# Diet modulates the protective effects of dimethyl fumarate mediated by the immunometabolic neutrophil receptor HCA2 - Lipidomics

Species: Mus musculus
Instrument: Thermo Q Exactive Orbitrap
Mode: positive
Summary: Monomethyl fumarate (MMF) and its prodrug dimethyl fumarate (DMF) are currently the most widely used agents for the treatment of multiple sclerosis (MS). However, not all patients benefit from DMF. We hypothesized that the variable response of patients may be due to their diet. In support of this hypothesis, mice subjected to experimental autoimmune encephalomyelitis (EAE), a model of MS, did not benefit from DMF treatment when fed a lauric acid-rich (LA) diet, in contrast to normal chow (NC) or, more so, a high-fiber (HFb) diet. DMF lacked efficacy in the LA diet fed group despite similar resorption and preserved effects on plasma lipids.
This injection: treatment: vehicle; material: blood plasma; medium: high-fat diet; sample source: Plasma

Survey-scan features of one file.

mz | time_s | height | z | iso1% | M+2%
613.336 | 75 | 4.2e6 | - | - | -
776.433 | 75 | 3.0e6 | - | - | -
895.512 | 75 | 2.5e6 | - | - | -
1111.598 | 77 | 8.9e6 | 1 | 58 | -
1171.598 | 77 | 8.6e6 | - | - | -
993.527 | 77 | 7.7e6 | 2 | 119 | -
957.487 | 77 | 7.4e6 | 1 | 62 | -
980.001 | 77 | 6.0e6 | - | - | -
1595.880 | 77 | 5.5e6 | 1 | 77 | -
986.041 | 77 | 5.5e6 | - | - | -
597.294 | 77 | 5.3e6 | - | - | -
829.435 | 77 | 4.8e6 | 1 | 79 | -
653.331 | 77 | 4.3e6 | - | - | -
517.937 | 77 | 3.3e6 | - | - | -
1259.651 | 78 | 9.8e6 | 1 | 76 | -
619.306 | 78 | 9.4e6 | 2 | 65 | -
1507.830 | 78 | 9.2e6 | 1 | 62 | -
1155.624 | 78 | 9.2e6 | 1 | 77 | -
1479.778 | 78 | 9.1e6 | 1 | 93 | -
561.963 | 78 | 7.5e6 | 3 | 66 | -
305.155 | 78 | 7.3e6 | - | - | -
1523.801 | 78 | 7.2e6 | - | - | -
1127.573 | 78 | 6.9e6 | - | - | -
873.459 | 78 | 6.6e6 | - | - | -
1551.856 | 78 | 5.6e6 | - | - | -
1567.826 | 78 | 5.6e6 | - | - | -
741.384 | 78 | 5.1e6 | - | - | -
541.258 | 78 | 4.1e6 | - | - | -
349.180 | 78 | 3.4e6 | - | - | -
793.435 | 81 | 8.0e6 | - | - | -
836.959 | 81 | 7.5e6 | 2 | 69 | -
880.985 | 81 | 5.2e6 | - | - | -
562.840 | 81 | 1.8e6 | - | - | -
421.157 | 83 | 2.3e6 | - | - | -
513.160 | 86 | 3.8e6 | - | - | -
512.983 | 86 | 3.3e6 | - | - | -
528.326 | 86 | 2.6e6 | - | - | -
630.385 | 86 | 1.9e6 | - | - | -
498.642 | 86 | 1.7e6 | - | - | -
356.217 | 88 | 6.4e6 | - | - | -
605.162 | 88 | 2.0e6 | - | - | -
607.159 | 88 | 1.7e6 | - | - | -
372.191 | 88 | 1.5e6 | - | - | -
513.316 | 88 | 1.2e6 | - | - | -
315.078 | 88 | 7.0e5 | - | - | -
443.238 | 91 | 3.7e6 | - | - | -
779.333 | 91 | 2.1e6 | - | - | -
250.176 | 91 | 1.7e6 | - | - | -
331.042 | 91 | 1.4e6 | - | - | -
334.119 | 91 | 1.3e6 | - | - | -
369.261 | 91 | 1.3e6 | - | - | -
387.271 | 91 | 1.1e6 | - | - | -
643.135 | 91 | 8.2e5 | - | - | -
842.535 | 91 | 7.7e5 | 2 | 82 | -
864.546 | 91 | 7.5e5 | 2 | 102 | -
302.017 | 91 | 6.9e5 | - | - | -
815.310 | 91 | 4.8e5 | - | - | -
909.074 | 91 | 4.6e5 | 2 | 57 | -
623.131 | 91 | 4.6e5 | - | - | -
504.169 | 94 | 6.5e6 | 1 | 30 | 32
490.194 | 94 | 4.5e6 | 1 | 26 | 68
495.149 | 94 | 3.3e6 | 1 | 22 | 66
512.332 | 94 | 2.7e6 | 1 | 28 | -
467.270 | 94 | 1.8e6 | - | - | -
511.123 | 94 | 1.4e6 | - | - | -
346.007 | 94 | 8.1e5 | - | - | -
372.129 | 94 | 7.8e5 | - | - | -
513.120 | 94 | 7.3e5 | - | - | -
279.092 | 94 | 6.7e5 | - | - | -
353.228 | 94 | 6.7e5 | - | - | -
361.233 | 94 | 6.0e5 | - | - | -
799.010 | 94 | 5.7e5 | - | - | -
478.194 | 94 | 5.5e5 | - | - | -
310.233 | 94 | 5.2e5 | - | - | -
464.280 | 94 | 4.9e5 | - | - | -
694.206 | 94 | 4.8e5 | - | - | -
528.167 | 94 | 4.8e5 | - | - | -
277.214 | 94 | 4.3e5 | - | - | -
669.321 | 94 | 3.4e5 | - | - | -
469.275 | 94 | 3.0e5 | - | - | -
302.148 | 96 | 4.2e6 | 1 | 17 | -
501.286 | 96 | 3.0e6 | - | - | -
389.155 | 96 | 1.3e6 | - | - | -
324.130 | 96 | 1.3e6 | - | - | -
350.147 | 96 | 1.2e6 | - | - | -
536.332 | 96 | 8.9e5 | 1 | 25 | -
871.336 | 96 | 8.5e5 | 1 | 49 | 91
335.147 | 96 | 7.8e5 | - | - | -
293.096 | 96 | 5.9e5 | - | - | -
405.129 | 96 | 5.5e5 | - | - | -
494.188 | 96 | 5.5e5 | - | - | -
526.170 | 96 | 4.4e5 | - | - | -
429.181 | 96 | 4.3e5 | - | - | -
705.297 | 96 | 3.9e5 | - | - | -
261.144 | 96 | 3.1e5 | - | - | -
715.135 | 96 | 2.9e5 | - | - | -
656.422 | 96 | 2.2e5 | - | - | -
866.380 | 96 | 1.8e5 | - | - | -
603.125 | 98 | 1.3e6 | 1 | 29 | 103
587.152 | 98 | 1.3e6 | 1 | 26 | 100
289.105 | 98 | 1.3e6 | 1 | 17 | -
439.275 | 98 | 5.3e5 | - | - | -
337.059 | 98 | 3.2e5 | - | - | -
1155.519 | 98 | 3.2e5 | - | - | -
359.041 | 98 | 2.6e5 | - | - | -
558.314 | 98 | 2.5e5 | - | - | -
582.196 | 99 | 4.6e6 | 1 | 28 | 100
316.163 | 99 | 3.5e6 | 1 | 17 | -
586.190 | 99 | 1.5e6 | 1 | 25 | -
338.145 | 99 | 9.7e5 | - | - | -
620.170 | 99 | 6.5e5 | - | - | -
301.096 | 99 | 6.1e5 | - | - | -
607.120 | 99 | 5.6e5 | - | - | -
534.315 | 99 | 5.4e5 | 1 | 37 | -
618.173 | 99 | 4.3e5 | - | - | -
583.251 | 99 | 4.3e5 | - | - | -
739.341 | 99 | 4.2e5 | 1 | 45 | -
591.146 | 99 | 3.9e5 | - | - | -
641.099 | 99 | 3.8e5 | - | - | -
625.126 | 99 | 3.8e5 | - | - | -
471.265 | 99 | 3.6e5 | - | - | -
538.347 | 99 | 3.2e5 | 1 | 33 | -
264.194 | 99 | 3.2e5 | - | - | -
755.315 | 99 | 3.0e5 | - | - | -
639.102 | 99 | 2.7e5 | - | - | -
965.336 | 99 | 2.4e5 | - | - | -
411.269 | 99 | 2.3e5 | - | - | -
786.209 | 99 | 2.1e5 | - | - | -
299.181 | 99 | 2.0e5 | - | - | -
720.009 | 99 | 1.9e5 | - | - | -
761.323 | 102 | 9.7e5 | 1 | 42 | 32
753.472 | 102 | 8.6e5 | 1 | 46 | 18
734.385 | 102 | 5.4e5 | - | - | -
303.121 | 102 | 3.9e5 | - | - | -
611.313 | 102 | 3.8e5 | - | - | -
797.299 | 102 | 3.6e5 | - | - | -
368.277 | 102 | 3.5e5 | - | - | -
462.309 | 102 | 3.2e5 | - | - | -
435.212 | 102 | 3.2e5 | - | - | -
453.164 | 102 | 3.1e5 | - | - | -
622.167 | 102 | 2.8e5 | - | - | -
648.288 | 102 | 2.3e5 | - | - | -
777.297 | 102 | 2.3e5 | - | - | -
437.191 | 102 | 2.0e5 | - | - | -
409.253 | 104 | 2.4e6 | 1 | 22 | -
425.227 | 104 | 1.8e6 | 1 | 24 | -
735.389 | 104 | 4.3e5 | - | - | -
756.367 | 104 | 3.9e5 | 1 | 52 | -
344.277 | 104 | 3.9e5 | - | - | -
365.275 | 104 | 3.7e5 | - | - | -
278.207 | 104 | 2.8e5 | - | - | -
445.230 | 104 | 2.8e5 | - | - | -
699.123 | 104 | 2.6e5 | - | - | -
316.223 | 104 | 2.4e5 | - | - | -
419.238 | 104 | 2.4e5 | - | - | -
833.528 | 104 | 2.4e5 | - | - | -
542.319 | 104 | 2.1e5 | - | - | -
415.209 | 104 | 2.1e5 | - | - | -
379.128 | 107 | 2.7e6 | 1 | 24 | 8
358.199 | 107 | 1.5e6 | 1 | 23 | -
343.293 | 107 | 2.3e5 | - | - | -
381.249 | 107 | 2.1e5 | - | - | -
694.445 | 107 | 2.1e5 | - | - | -
676.195 | 108 | 2.2e6 | 1 | 29 | 49
674.198 | 108 | 1.9e6 | 1 | 31 | -
636.162 | 108 | 5.4e5 | 1 | 35 | -
681.151 | 108 | 3.3e5 | - | - | -
695.127 | 108 | 3.2e5 | 1 | 33 | -
680.190 | 108 | 2.7e5 | 1 | 30 | -
712.172 | 108 | 2.4e5 | - | - | -
769.444 | 108 | 2.4e5 | - | - | -
679.154 | 108 | 2.4e5 | - | - | -
710.175 | 108 | 2.1e5 | - | - | -
441.278 | 108 | 2.0e5 | - | - | -
367.243 | 108 | 2.0e5 | - | - | -
540.363 | 110 | 5.7e5 | 1 | 36 | -
853.325 | 110 | 3.9e5 | 1 | 49 | 62
560.331 | 110 | 3.9e5 | - | - | -
848.370 | 110 | 3.4e5 | 1 | 46 | 71
394.292 | 110 | 2.5e5 | - | - | -
878.563 | 110 | 2.5e5 | - | - | -
703.316 | 110 | 2.2e5 | - | - | -
370.292 | 113 | 8.2e5 | 1 | 20 | -
351.191 | 116 | 6.2e5 | 1 | 21 | -
534.316 | 116 | 4.9e5 | - | - | -
655.272 | 116 | 3.7e5 | 1 | 36 | -
900.577 | 116 | 2.6e5 | - | - | -
466.290 | 116 | 2.4e5 | 1 | 26 | -
879.065 | 116 | 2.0e5 | - | - | -
335.217 | 117 | 1.4e6 | 1 | 19 | -
768.198 | 117 | 9.1e5 | 1 | 32 | 63
318.238 | 117 | 6.3e5 | 1 | 19 | -
413.284 | 117 | 6.0e5 | 1 | 23 | -
766.201 | 117 | 5.4e5 | 1 | 42 | -
834.537 | 117 | 2.1e5 | 2 | 87 | -
665.305 | 117 | 2.1e5 | 1 | 44 | -
660.349 | 117 | 2.1e5 | 1 | 44 | -
772.192 | 117 | 2.0e5 | 1 | 31 | -
381.259 | 117 | 2.0e5 | - | - | -
439.275 | 118 | 3.8e6 | 1 | 28 | 4
396.308 | 118 | 3.1e5 | 1 | 25 | -
389.971 | 122 | 2.4e5 | - | - | -
407.176 | 125 | 4.6e5 | 1 | 25 | -
321.239 | 125 | 2.1e5 | - | - | -
305.245 | 126 | 4.6e5 | 1 | 20 | -
716.376 | 126 | 3.0e5 | 1 | 50 | -
737.305 | 126 | 3.0e5 | 1 | 46 | -
721.331 | 126 | 2.8e5 | 1 | 43 | -
860.202 | 129 | 2.5e5 | - | - | -
862.199 | 129 | 2.2e5 | - | - | -
455.270 | 131 | 1.1e7 | 1 | 30 | 4
372.309 | 132 | 1.5e6 | 1 | 23 | -
394.329 | 132 | 1.1e6 | 1 | 25 | -
514.289 | 132 | 3.6e5 | - | - | -
393.306 | 132 | 2.2e5 | - | - | -
933.911 | 132 | 2.1e5 | 3 | 100 | -
564.303 | 132 | 1.8e5 | - | - | -
492.306 | 134 | 2.0e6 | 1 | 30 | -
383.202 | 134 | 5.3e5 | - | - | -
869.786 | 134 | 3.6e5 | - | - | -
432.189 | 134 | 2.9e5 | - | - | -
371.325 | 134 | 2.5e5 | - | - | -
454.171 | 134 | 2.4e5 | - | - | -
701.446 | 134 | 2.2e5 | - | - | -
847.522 | 134 | 1.9e5 | - | - | -
739.493 | 135 | 2.1e6 | 1 | 45 | 11
556.277 | 135 | 1.4e6 | 1 | 32 | 14
826.521 | 135 | 2.3e5 | - | - | -
1050.644 | 135 | 2.0e5 | - | - | -
540.303 | 138 | 5.7e6 | 1 | 33 | -
490.288 | 138 | 4.6e6 | 1 | 25 | -
481.230 | 138 | 1.8e6 | 1 | 22 | -
450.296 | 138 | 1.3e6 | - | - | -
500.311 | 138 | 1.2e6 | - | - | -
301.139 | 138 | 6.8e5 | - | - | -
1007.601 | 138 | 6.2e5 | - | - | -
643.282 | 138 | 6.1e5 | - | - | -
985.616 | 138 | 4.2e5 | - | - | -
665.264 | 138 | 3.7e5 | - | - | -
856.550 | 138 | 3.4e5 | - | - | -
892.303 | 138 | 3.1e5 | 2 | 142 | -
845.862 | 138 | 3.0e5 | - | - | -
882.052 | 138 | 3.0e5 | - | - | -
947.336 | 138 | 2.8e5 | - | - | -
722.956 | 138 | 2.5e5 | - | - | -
827.499 | 138 | 2.2e5 | - | - | -
991.866 | 138 | 2.0e5 | - | - | -
398.324 | 140 | 1.4e6 | 1 | 26 | -
603.290 | 140 | 1.3e6 | 1 | 39 | -
471.265 | 140 | 1.2e6 | 1 | 35 | -
506.262 | 140 | 1.2e6 | 1 | 27 | -
621.300 | 140 | 1.2e6 | 1 | 42 | -
431.214 | 140 | 1.1e6 | 1 | 27 | -
903.561 | 140 | 6.7e5 | 2 | 93 | -
506.322 | 140 | 5.9e5 | - | - | -
854.530 | 140 | 5.6e5 | - | - | -
869.207 | 140 | 4.2e5 | - | - | -
947.589 | 140 | 3.9e5 | 1 | 90 | -
679.435 | 140 | 3.9e5 | - | - | -
890.558 | 140 | 3.9e5 | - | - | -
767.485 | 140 | 3.2e5 | - | - | -
788.490 | 140 | 3.1e5 | - | - | -
532.277 | 142 | 2.1e6 | - | - | -
1033.618 | 142 | 1.9e6 | - | - | -
914.572 | 142 | 1.0e6 | - | - | -
958.595 | 142 | 9.1e5 | - | - | -
884.218 | 142 | 8.4e5 | - | - | -
892.052 | 142 | 8.4e5 | 2 | 66 | -
942.918 | 142 | 8.3e5 | - | - | -
530.321 | 142 | 6.5e5 | - | - | -
928.578 | 142 | 6.1e5 | 3 | 124 | -
839.857 | 142 | 5.0e5 | - | - | -
860.037 | 142 | 4.9e5 | 2 | 81 | -
804.000 | 142 | 4.7e5 | - | - | -
841.196 | 142 | 4.5e5 | - | - | -
880.793 | 142 | 4.4e5 | - | - | -
1058.621 | 142 | 4.2e5 | - | - | -
984.603 | 142 | 4.1e5 | - | - | -
936.328 | 142 | 4.0e5 | - | - | -
722.704 | 142 | 3.3e5 | 2 | 109 | -
1001.620 | 142 | 3.0e5 | 1 | 61 | -
590.318 | 144 | 9.8e6 | 1 | 28 | 6
516.303 | 144 | 9.5e6 | 1 | 31 | -
582.293 | 144 | 4.0e6 | - | - | -
457.230 | 144 | 2.8e6 | - | - | -
606.292 | 144 | 2.2e6 | 1 | 51 | -
531.245 | 144 | 1.9e6 | - | - | -
1009.619 | 144 | 1.7e6 | 1 | 72 | -
1011.635 | 144 | 1.4e6 | - | - | -
899.228 | 144 | 1.0e6 | - | - | -
937.085 | 144 | 9.2e5 | - | - | -
855.538 | 144 | 5.6e5 | - | - | -
822.513 | 144 | 4.5e5 | - | - | -
1035.634 | 146 | 9.4e6 | 1 | 53 | -
1059.633 | 146 | 6.4e6 | - | - | -
507.246 | 146 | 4.2e6 | - | - | -
476.311 | 146 | 3.9e6 | - | - | -
550.326 | 146 | 1.3e6 | - | - | -
512.332 | 149 | 9.1e6 | - | - | -
1345.815 | 153 | 3.5e6 | - | - | -
1102.626 | 153 | 2.2e6 | - | - | -
1604.980 | 156 | 8.9e6 | 1 | 106 | 54
1583.996 | 156 | 7.5e6 | - | - | -
1073.648 | 156 | 2.5e6 | 1 | 76 | -
520.370 | 158 | 9.0e6 | - | - | -
502.290 | 158 | 8.5e6 | - | - | -
1333.317 | 158 | 2.1e6 | 2 | 168 | -
925.577 | 158 | 2.0e6 | - | - | -
1558.997 | 161 | 9.6e6 | 1 | 97 | 49
1001.653 | 161 | 6.4e6 | 1 | 69 | -
1021.620 | 161 | 3.4e6 | - | - | -
337.271 | 161 | 2.6e6 | - | - | -
1321.314 | 162 | 6.3e6 | 2 | 157 | -
1077.622 | 162 | 6.0e6 | 1 | 64 | 52
997.620 | 162 | 4.6e6 | 1 | 79 | -
1318.807 | 162 | 3.1e6 | - | - | -
1051.158 | 162 | 2.8e6 | - | - | -
974.600 | 165 | 6.6e6 | 1 | 62 | -
1062.150 | 165 | 4.9e6 | - | - | -
1023.638 | 165 | 1.5e6 | - | - | -
483.245 | 166 | 1.1e7 | 1 | 27 | -
558.292 | 166 | 6.3e6 | 1 | 27 | -
1090.684 | 166 | 5.7e6 | - | - | -
399.207 | 166 | 3.1e6 | - | - | -
936.833 | 166 | 2.1e6 | - | - | -
914.821 | 166 | 1.6e6 | - | - | -
1111.662 | 169 | 4.2e6 | 1 | 66 | -
733.963 | 169 | 2.8e6 | - | - | -
822.518 | 169 | 1.8e6 | - | - | -
1111.357 | 169 | 1.1e6 | - | - | -
881.547 | 169 | 9.3e5 | - | - | -
508.336 | 170 | 1.0e7 | 1 | 30 | -
723.459 | 170 | 3.7e6 | - | - | -
800.252 | 170 | 2.4e6 | - | - | -
1050.652 | 170 | 2.4e6 | - | - | -
833.523 | 170 | 2.1e6 | - | - | -
1105.636 | 170 | 1.4e6 | - | - | -
822.264 | 170 | 1.3e6 | - | - | -
844.278 | 170 | 1.2e6 | - | - | -
811.007 | 170 | 1.2e6 | - | - | -
859.283 | 170 | 9.1e5 | - | - | -
568.334 | 172 | 9.4e6 | 1 | 35 | -
789.246 | 172 | 3.1e6 | - | - | -
789.497 | 172 | 2.4e6 | - | - | -
1115.696 | 174 | 5.1e6 | - | - | -
767.233 | 174 | 4.9e6 | 1 | 44 | -
400.339 | 174 | 4.5e6 | - | - | -
1091.692 | 174 | 3.3e6 | 1 | 59 | -
1137.680 | 174 | 3.2e6 | - | - | -
552.341 | 174 | 3.1e6 | - | - | -
528.341 | 174 | 3.0e6 | 1 | 39 | -
987.950 | 174 | 3.0e6 | - | - | -
734.465 | 174 | 2.9e6 | - | - | -
745.974 | 174 | 2.6e6 | - | - | -
811.258 | 174 | 2.4e6 | 1 | 54 | -
893.888 | 174 | 2.2e6 | - | - | -
690.188 | 174 | 2.0e6 | - | - | -
800.003 | 174 | 1.9e6 | 2 | 122 | -
1140.701 | 174 | 1.7e6 | - | - | -
509.261 | 174 | 1.7e6 | - | - | -
892.807 | 174 | 1.6e6 | - | - | -
1052.659 | 174 | 1.6e6 | - | - | -
778.742 | 174 | 1.6e6 | - | - | -
1103.635 | 174 | 1.5e6 | - | - | -
679.433 | 174 | 1.4e6 | - | - | -
919.908 | 174 | 1.4e6 | - | - | -
1532.977 | 174 | 1.2e6 | 1 | 133 | -
881.801 | 174 | 1.2e6 | - | - | -
1046.654 | 174 | 9.1e5 | - | - | -
928.580 | 178 | 7.7e6 | 3 | 110 | -
840.529 | 178 | 7.7e6 | 3 | 108 | -
913.906 | 178 | 7.4e6 | 3 | 146 | -
855.204 | 178 | 7.1e6 | 3 | 135 | -
899.230 | 178 | 6.4e6 | 3 | 174 | -
943.256 | 178 | 6.3e6 | 3 | 136 | -
811.512 | 178 | 6.0e6 | - | - | -
534.292 | 178 | 4.9e6 | - | - | -
745.220 | 178 | 4.7e6 | 2 | 49 | -
987.617 | 178 | 4.2e6 | 1 | 34 | -
767.485 | 178 | 4.1e6 | - | - | -
778.239 | 178 | 3.9e6 | - | - | -
972.606 | 178 | 3.9e6 | 3 | 147 | -
701.195 | 178 | 3.7e6 | 2 | 64 | -
957.932 | 178 | 3.5e6 | 3 | 179 | -
712.201 | 178 | 3.5e6 | - | - | -
756.227 | 178 | 3.4e6 | 1 | 56 | -
722.956 | 178 | 3.1e6 | 1 | 38 | -
777.988 | 178 | 3.1e6 | - | - | -
723.207 | 178 | 3.1e6 | 1 | 25 | -
811.846 | 178 | 3.0e6 | - | - | -
913.584 | 178 | 3.0e6 | - | - | -
734.214 | 178 | 2.9e6 | 2 | 104 | -
756.477 | 178 | 2.7e6 | 2 | 69 | -
766.982 | 178 | 2.6e6 | - | - | -
1081.633 | 178 | 2.5e6 | - | - | -
891.569 | 178 | 2.5e6 | - | - | -
533.260 | 178 | 2.1e6 | - | - | -
711.950 | 178 | 2.0e6 | 2 | 132 | -
679.181 | 178 | 1.8e6 | 2 | 85 | -
878.880 | 178 | 1.8e6 | 3 | 123 | -
